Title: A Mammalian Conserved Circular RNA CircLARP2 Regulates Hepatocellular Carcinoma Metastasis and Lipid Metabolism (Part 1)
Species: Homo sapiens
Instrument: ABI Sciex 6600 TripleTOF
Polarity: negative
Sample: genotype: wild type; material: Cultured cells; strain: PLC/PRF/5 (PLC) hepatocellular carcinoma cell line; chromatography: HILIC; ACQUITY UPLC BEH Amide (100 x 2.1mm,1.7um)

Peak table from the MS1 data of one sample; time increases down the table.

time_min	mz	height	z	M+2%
14.06	1475.261	9.7e4	-	-
14.06	789.551	9.4e4	-	-
14.08	736.649	1.2e6	1	15
14.08	806.600	1.2e6	1	23
14.08	836.702	8.5e5	1	16
14.08	986.754	7.0e5	1	20
14.08	1330.218	4.8e5	1	83
14.08	692.308	3.9e5	-	-
14.08	984.747	3.6e5	1	-
14.08	876.649	3.4e5	1	-
14.08	390.376	3.0e5	1	-
14.08	828.598	2.5e5	1	-
14.08	1156.735	2.5e5	1	-
14.08	1408.233	2.0e5	-	-
14.08	1019.688	1.5e5	-	-
14.08	288.937	1.4e5	-	-
14.08	734.633	1.3e5	-	-
14.08	744.590	1.2e5	-	-
14.08	730.576	9.8e4	-	-
14.08	646.919	9.4e4	-	-
14.10	974.755	1.1e6	1	21
14.10	1088.748	7.9e5	1	19
14.10	950.696	6.0e5	1	-
14.10	1411.911	5.6e5	1	42
14.10	731.633	5.5e5	-	-
14.10	1479.896	2.2e5	1	-
14.11	650.611	9.5e5	1	16
14.11	1314.229	5.9e5	1	50
14.11	868.608	4.2e5	1	-
14.11	1306.204	1.6e5	-	-
14.11	833.616	1.3e5	-	-
14.11	217.113	9.4e4	-	-
14.13	1504.316	5.2e5	1	51
14.13	1010.764	1.9e5	-	-
14.13	1304.202	1.8e5	-	-
14.13	364.360	1.7e5	-	-
14.13	1366.907	1.6e5	-	-
14.13	724.648	1.4e5	-	-
14.13	765.523	1.4e5	-	-
14.13	831.600	1.2e5	-	-
